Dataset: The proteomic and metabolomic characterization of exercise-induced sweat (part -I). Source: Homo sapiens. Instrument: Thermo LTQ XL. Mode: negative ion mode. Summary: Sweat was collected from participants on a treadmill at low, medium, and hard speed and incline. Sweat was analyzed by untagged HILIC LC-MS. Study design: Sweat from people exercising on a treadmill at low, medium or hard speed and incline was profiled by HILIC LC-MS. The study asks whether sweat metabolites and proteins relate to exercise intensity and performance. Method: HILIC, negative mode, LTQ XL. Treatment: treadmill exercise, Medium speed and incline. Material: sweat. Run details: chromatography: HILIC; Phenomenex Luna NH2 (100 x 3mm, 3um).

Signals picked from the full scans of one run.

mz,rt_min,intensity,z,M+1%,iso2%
166.015,2.49,2.0e4,-,-,-
167.022,2.54,1.0e5,-,-,-
257.069,2.55,3.5e4,-,-,-
128.960,2.68,2.5e4,-,-,-
186.810,2.68,2.4e4,-,-,-
102.957,2.69,2.1e4,-,-,-
129.056,2.71,3.1e4,-,-,-
249.038,2.75,5.6e4,-,-,-
193.054,2.76,5.3e4,-,-,-
211.065,2.77,2.7e4,-,-,-
247.042,2.77,1.6e5,-,-,-
257.070,2.77,9.4e4,-,-,-
129.056,2.77,2.6e4,-,-,-
208.935,2.78,2.3e4,-,-,-
128.960,2.80,3.8e4,-,-,-
340.108,2.82,7.7e4,-,-,-
186.811,2.83,2.7e4,-,-,-
128.960,2.83,2.6e4,-,-,-
186.798,2.88,3.3e4,-,-,-
257.079,2.89,6.0e5,1,12,-
196.023,2.89,5.5e4,-,-,-
279.060,2.90,1.1e5,-,-,-
128.036,2.90,1.4e7,1,5,1
174.041,2.91,4.8e5,-,-,-
134.050,2.91,7.0e4,-,-,-
166.008,2.92,2.7e4,-,-,-
175.046,2.93,3.5e4,-,-,-
186.816,2.94,3.2e4,-,-,-
164.013,2.95,9.5e4,-,-,-
137.036,2.95,5.7e4,-,-,-
100.961,2.99,5.3e4,-,-,-
128.960,3.01,4.0e4,-,-,-
249.039,3.01,3.6e4,-,-,-
247.042,3.02,6.5e4,-,-,-
186.806,3.04,3.1e4,-,-,-
128.960,3.05,3.4e4,-,-,-
257.070,3.06,3.9e4,-,-,-
128.960,3.11,3.1e4,-,-,-
129.056,3.12,3.2e4,-,-,-
186.795,3.15,2.7e4,-,-,-
186.808,3.20,2.6e4,-,-,-
129.056,3.21,4.7e4,-,-,-
102.957,3.27,2.0e4,-,-,-
193.054,3.29,4.2e4,-,-,-
129.056,3.29,2.9e4,-,-,-
257.071,3.30,9.1e4,-,-,-
186.799,3.32,2.5e4,-,-,-
247.041,3.33,6.5e4,-,-,-
128.960,3.33,3.4e4,-,-,-
154.058,3.34,8.1e4,-,-,-
186.809,3.36,3.3e4,-,-,-
137.036,3.40,4.4e4,-,-,-
128.960,3.41,2.9e4,-,-,-
129.056,3.42,3.2e4,-,-,-
186.815,3.45,3.1e4,-,-,-
137.036,3.46,3.8e4,-,-,-
154.058,3.46,3.2e4,-,-,-
129.056,3.47,2.9e4,-,-,-
193.054,3.57,3.5e4,-,-,-
137.036,3.59,3.4e4,-,-,-
186.807,3.60,3.1e4,-,-,-
129.056,3.63,4.5e4,-,-,-
186.809,3.67,3.3e4,-,-,-
137.010,3.67,2.8e4,-,-,-
296.884,3.69,5.5e4,-,-,-
186.797,3.74,2.7e4,-,-,-
118.931,3.75,3.5e4,-,-,-
129.963,3.75,8.5e4,-,-,-
128.960,3.76,3.4e6,-,-,-
130.958,3.76,2.7e5,-,-,-
137.036,3.76,2.4e4,-,-,-
380.847,3.77,3.6e4,-,-,-
215.069,3.78,3.0e4,-,-,-
115.004,3.82,3.2e4,-,-,-
380.843,3.85,4.8e4,-,-,-
129.056,3.86,3.2e4,-,-,-
296.883,3.87,1.1e5,-,-,-
118.931,3.87,2.9e4,-,-,-
298.882,3.89,3.1e4,-,-,-
214.919,3.92,4.2e4,-,-,-
186.796,3.92,3.4e4,-,-,-
212.922,3.92,2.7e5,-,-,-
129.056,3.99,2.4e4,-,-,-
118.931,3.99,4.3e4,-,-,-
214.920,4.02,3.8e4,-,-,-
129.056,4.06,2.7e4,-,-,-
274.056,4.13,4.2e4,-,-,-
129.056,4.23,3.1e4,-,-,-
196.948,4.43,2.7e4,-,-,-
186.788,4.45,4.0e4,-,-,-
113.001,4.47,3.9e4,-,-,-
249.965,4.48,8.7e4,-,-,-
157.012,4.49,9.1e4,-,-,-
102.957,4.50,4.8e4,-,-,-
180.974,4.50,2.1e6,-,-,-
114.990,4.51,1.3e5,-,-,-
316.949,4.53,6.4e5,-,-,-
452.923,4.53,2.2e5,-,-,-
181.977,4.55,8.1e4,-,-,-
384.936,4.57,3.3e5,-,-,-
112.997,4.57,8.7e4,-,-,-
102.957,4.58,4.2e4,-,-,-
248.961,4.60,1.4e6,-,-,-
520.911,4.60,1.3e5,-,-,-
112.986,4.61,1.5e7,1,2,-
128.036,4.64,3.1e4,-,-,-
186.794,4.66,3.7e4,-,-,-
113.001,4.67,5.7e4,-,-,-
186.801,4.67,4.9e4,-,-,-
186.816,4.68,3.6e4,-,-,-
112.996,4.69,1.0e5,-,-,-
249.964,4.72,7.2e4,-,-,-
112.996,4.79,6.3e4,-,-,-
102.957,4.81,3.5e4,-,-,-
129.056,4.87,2.9e4,-,-,-
181.977,4.89,3.0e4,-,-,-
128.036,4.90,3.5e4,-,-,-
186.826,4.97,2.2e4,-,-,-
129.056,4.98,2.8e4,-,-,-
157.013,5.02,2.4e4,-,-,-
128.960,5.03,9.0e4,-,-,-
114.990,5.03,3.3e4,-,-,-
186.790,5.09,2.0e4,-,-,-
157.013,5.09,2.6e4,-,-,-
129.056,5.14,3.1e4,-,-,-
186.818,5.16,2.9e4,-,-,-
186.796,5.18,2.8e4,-,-,-
186.803,5.22,2.8e4,-,-,-
129.057,5.26,3.1e4,-,-,-
128.036,5.29,2.9e4,-,-,-
186.808,5.31,3.0e4,-,-,-
129.056,5.36,3.2e4,-,-,-
118.051,5.37,1.2e5,-,-,-
257.070,5.38,2.5e4,-,-,-
257.070,5.44,5.8e4,-,-,-
193.054,5.45,3.6e4,-,-,-
248.962,5.47,3.4e4,-,-,-
186.787,5.48,2.2e4,-,-,-
128.036,5.51,2.5e4,-,-,-
113.990,5.51,2.6e4,-,-,-
129.056,5.52,2.2e4,-,-,-
123.062,5.52,1.0e5,-,-,-
186.809,5.53,2.8e4,-,-,-
166.015,5.53,2.7e4,-,-,-
257.071,5.59,3.0e4,-,-,-
129.057,5.60,2.7e4,-,-,-
186.803,5.63,3.1e4,-,-,-
248.961,5.68,2.8e4,-,-,-
231.060,5.75,6.1e4,-,-,-
257.071,5.75,3.6e4,-,-,-
172.023,5.76,1.6e5,-,-,-
104.036,5.77,1.6e6,1,4,-
108.043,5.77,2.6e5,-,-,-
150.041,5.77,2.7e4,-,-,-
176.031,5.77,3.2e4,-,-,-
128.036,5.77,2.9e4,-,-,-
131.047,5.79,1.6e5,-,-,-
128.036,5.80,3.6e4,-,-,-
145.063,5.83,5.1e4,-,-,-
123.062,5.83,7.1e4,-,-,-
186.797,5.88,3.0e4,-,-,-
137.010,5.89,2.7e4,-,-,-
121.030,5.90,2.0e4,-,-,-
257.070,5.91,3.7e4,-,-,-
186.814,5.91,2.7e4,-,-,-
248.961,5.93,3.6e4,-,-,-
166.015,5.94,2.8e4,-,-,-
180.973,5.95,3.6e4,-,-,-
166.014,5.97,2.7e4,-,-,-
128.036,6.11,2.6e4,-,-,-
180.974,6.12,2.5e4,-,-,-
186.824,6.17,2.9e4,-,-,-
129.056,6.18,2.7e4,-,-,-
121.030,6.20,3.4e4,-,-,-
186.782,6.21,1.8e4,-,-,-
129.057,6.22,3.6e4,-,-,-
186.802,6.22,2.9e4,-,-,-
186.808,6.29,2.5e4,-,-,-
128.036,6.30,3.1e4,-,-,-
186.801,6.31,3.4e4,-,-,-
349.184,6.32,8.6e4,-,-,-
174.089,6.32,1.9e6,1,6,-
131.083,6.32,1.5e5,-,-,-
220.094,6.33,9.3e4,-,-,-
242.077,6.33,6.5e4,-,-,-
123.062,6.33,3.3e4,-,-,-
121.030,6.38,2.3e4,-,-,-
186.803,6.41,3.4e4,-,-,-
152.060,6.46,1.6e6,-,-,-
146.046,6.46,8.7e5,1,7,-
134.050,6.46,1.2e5,-,-,-
128.036,6.46,7.9e4,-,-,-
151.057,6.46,7.4e4,-,-,-
191.021,6.46,3.0e4,-,-,-
220.047,6.47,3.9e4,-,-,-
121.030,6.47,3.1e4,-,-,-
186.810,6.49,2.9e4,-,-,-
166.016,6.49,2.4e4,-,-,-
128.960,6.51,3.6e4,-,-,-
154.063,6.53,9.5e5,1,6,-
163.074,6.55,5.6e5,-,-,-
186.813,6.56,2.7e4,-,-,-
129.056,6.58,3.3e4,-,-,-
133.034,6.60,5.6e4,-,-,-
137.041,6.61,1.5e6,-,-,-
132.031,6.61,1.3e6,-,-,-
136.039,6.61,3.8e4,-,-,-
115.004,6.61,3.2e4,-,-,-
118.051,6.63,4.2e4,-,-,-
121.030,6.63,2.6e4,-,-,-
131.046,6.66,2.6e4,-,-,-
128.036,6.67,2.5e4,-,-,-
123.062,6.68,3.0e4,-,-,-
166.015,6.71,2.6e4,-,-,-
128.036,6.71,2.2e4,-,-,-
186.806,6.73,2.9e4,-,-,-
194.928,6.73,3.4e5,-,-,-
129.056,6.76,2.9e4,-,-,-
123.062,6.79,2.5e4,-,-,-
118.052,6.79,3.8e4,-,-,-
128.036,6.82,2.3e4,-,-,-
118.052,6.84,2.5e4,-,-,-
129.056,6.85,3.1e4,-,-,-
121.030,6.88,2.7e4,-,-,-
166.015,6.91,3.5e4,-,-,-
104.036,6.92,9.7e4,-,-,-
118.052,6.92,2.5e4,-,-,-
186.801,7.01,2.8e4,-,-,-
118.051,7.01,2.8e4,-,-,-
186.785,7.04,2.7e4,-,-,-
121.030,7.06,2.4e4,-,-,-
186.802,7.08,2.5e4,-,-,-
109.041,7.09,2.4e4,-,-,-
166.016,7.13,2.8e4,-,-,-
121.030,7.14,2.7e4,-,-,-
186.805,7.16,3.0e4,-,-,-
121.030,7.18,3.3e4,-,-,-
183.113,7.22,6.9e5,-,-,-
173.105,7.22,8.6e4,-,-,-
229.119,7.22,3.2e5,-,-,-
219.111,7.22,4.1e4,-,-,-
247.031,7.23,3.5e5,-,-,-
124.021,7.23,2.3e4,-,-,-
118.052,7.25,2.2e4,-,-,-
121.030,7.30,1.9e4,-,-,-
129.056,7.36,3.9e4,-,-,-
121.030,7.40,3.3e4,-,-,-
186.816,7.41,3.0e4,-,-,-
135.030,7.42,4.7e4,-,-,-
118.051,7.43,4.7e4,-,-,-
283.107,7.43,3.5e4,-,-,-
121.030,7.46,2.5e4,-,-,-
118.051,7.47,3.9e4,-,-,-
129.056,7.51,3.1e4,-,-,-
137.009,7.54,2.0e4,-,-,-
186.806,7.57,3.7e4,-,-,-
129.056,7.59,3.7e4,-,-,-
128.960,7.64,4.9e4,-,-,-
121.030,7.68,3.2e4,-,-,-
166.015,7.77,2.1e4,-,-,-
186.799,7.78,2.4e4,-,-,-
166.015,7.82,2.2e4,-,-,-
129.056,7.83,2.9e4,-,-,-
121.030,7.90,3.2e4,-,-,-
118.052,7.91,2.4e4,-,-,-
186.804,7.93,2.8e4,-,-,-
129.056,7.95,2.8e4,-,-,-
137.009,7.95,2.6e4,-,-,-
186.785,7.95,2.0e4,-,-,-
109.041,7.95,2.2e4,-,-,-
136.052,7.97,2.2e4,-,-,-
107.044,7.98,1.7e4,-,-,-
121.030,7.99,2.9e4,-,-,-
180.974,8.03,2.6e4,-,-,-
121.030,8.04,3.1e4,-,-,-
166.015,8.04,1.9e4,-,-,-
109.041,8.11,2.1e4,-,-,-
186.795,8.11,2.3e4,-,-,-
186.806,8.14,2.6e4,-,-,-
180.974,8.15,1.8e4,-,-,-
129.056,8.18,2.7e4,-,-,-
186.797,8.19,2.5e4,-,-,-
186.823,8.19,2.0e4,-,-,-
121.030,8.20,3.4e4,-,-,-
158.979,8.22,1.5e5,-,-,-
160.976,8.24,2.2e4,-,-,-
135.031,8.28,2.9e4,-,-,-
166.015,8.28,2.1e4,-,-,-
129.056,8.31,2.6e4,-,-,-
186.814,8.35,2.4e4,-,-,-
109.041,8.35,1.9e4,-,-,-
135.030,8.37,3.1e4,-,-,-
166.015,8.43,2.2e4,-,-,-
186.813,8.48,2.6e4,-,-,-
129.056,8.51,3.2e4,-,-,-
109.041,8.59,2.0e4,-,-,-
186.791,8.68,2.1e4,-,-,-
121.030,8.69,2.6e4,-,-,-
135.030,8.73,3.5e4,-,-,-
186.798,8.74,1.8e4,-,-,-
109.041,8.79,3.6e4,-,-,-
186.813,8.79,2.7e4,-,-,-
186.796,8.81,2.6e4,-,-,-
121.030,8.84,3.5e4,-,-,-
158.979,8.84,2.1e4,-,-,-
186.809,8.85,2.1e4,-,-,-
166.015,8.86,2.2e4,-,-,-
135.031,8.96,4.3e4,-,-,-
109.041,8.97,2.6e4,-,-,-
107.045,8.97,2.1e4,-,-,-
136.052,9.00,2.8e4,-,-,-
166.015,9.05,2.3e4,-,-,-
107.026,9.07,2.7e4,-,-,-
109.041,9.07,2.6e4,-,-,-
180.973,9.07,1.9e4,-,-,-
186.805,9.11,3.6e4,-,-,-
109.041,9.14,2.9e4,-,-,-
180.973,9.14,2.1e4,-,-,-
166.015,9.17,1.8e4,-,-,-
186.808,9.17,2.3e4,-,-,-
129.056,9.20,3.3e4,-,-,-
107.026,9.20,2.1e4,-,-,-
121.030,9.21,3.2e4,-,-,-
186.794,9.21,3.3e4,-,-,-
166.015,9.23,2.1e4,-,-,-
136.052,9.25,2.4e4,-,-,-
121.030,9.28,3.0e4,-,-,-
186.821,9.34,2.4e4,-,-,-
136.052,9.35,2.5e4,-,-,-
135.031,9.36,3.0e4,-,-,-
186.813,9.36,1.8e4,-,-,-
166.015,9.39,2.1e4,-,-,-
186.803,9.42,2.7e4,-,-,-
136.052,9.46,2.8e4,-,-,-
186.800,9.46,2.8e4,-,-,-
134.036,9.48,2.2e4,-,-,-
107.026,9.49,2.6e4,-,-,-
107.045,9.50,2.4e4,-,-,-
129.056,9.50,2.7e4,-,-,-
186.817,9.54,2.4e4,-,-,-
136.053,9.56,2.1e4,-,-,-
109.041,9.57,3.8e4,-,-,-
186.812,9.58,2.6e4,-,-,-
107.045,9.60,2.0e4,-,-,-
186.802,9.60,2.8e4,-,-,-
135.031,9.63,3.4e4,-,-,-
136.053,9.64,2.8e4,-,-,-
121.030,9.67,3.2e4,-,-,-
109.041,9.72,2.9e4,-,-,-
107.045,9.76,3.1e4,-,-,-
136.053,9.79,2.8e4,-,-,-
129.056,9.82,3.0e4,-,-,-
135.030,9.82,3.6e4,-,-,-
107.026,9.83,2.3e4,-,-,-
109.041,9.85,2.2e4,-,-,-
186.807,9.88,2.7e4,-,-,-
136.052,9.89,2.5e4,-,-,-
121.030,9.95,2.7e4,-,-,-
107.045,9.98,2.1e4,-,-,-
136.052,9.98,3.4e4,-,-,-
145.052,9.98,1.9e4,-,-,-
166.015,10.00,2.1e4,-,-,-
121.030,10.00,2.6e4,-,-,-
109.041,10.02,3.5e4,-,-,-
107.045,10.03,2.3e4,-,-,-
186.800,10.05,2.5e4,-,-,-
129.056,10.06,2.7e4,-,-,-
186.796,10.09,2.3e4,-,-,-
134.036,10.11,2.4e4,-,-,-
186.817,10.13,2.4e4,-,-,-
121.030,10.14,3.3e4,-,-,-
135.030,10.15,2.6e4,-,-,-
129.056,10.17,2.3e4,-,-,-
107.026,10.23,3.1e4,-,-,-
174.958,10.25,1.8e4,-,-,-
135.031,10.26,3.2e4,-,-,-
186.813,10.26,2.5e4,-,-,-
107.045,10.29,2.5e4,-,-,-
107.026,10.31,2.9e4,-,-,-
145.053,10.32,2.0e4,-,-,-
174.957,10.33,2.6e4,-,-,-
135.030,10.36,3.2e4,-,-,-
145.053,10.36,2.3e4,-,-,-
107.036,10.36,2.0e4,-,-,-
122.037,10.41,1.8e4,-,-,-
186.807,10.41,2.2e4,-,-,-
186.804,10.48,3.0e4,-,-,-
129.056,10.48,2.3e4,-,-,-
120.057,10.48,1.8e4,-,-,-
186.816,10.51,2.6e4,-,-,-
135.031,10.52,3.6e4,-,-,-
121.030,10.53,3.2e4,-,-,-
122.037,10.55,2.5e4,-,-,-
134.037,10.55,2.7e4,-,-,-
123.021,10.57,1.7e4,-,-,-
145.053,10.58,2.6e4,-,-,-
122.037,10.59,2.0e4,-,-,-
129.057,10.60,2.7e4,-,-,-
114.021,10.64,2.3e4,-,-,-
129.056,10.64,1.9e4,-,-,-
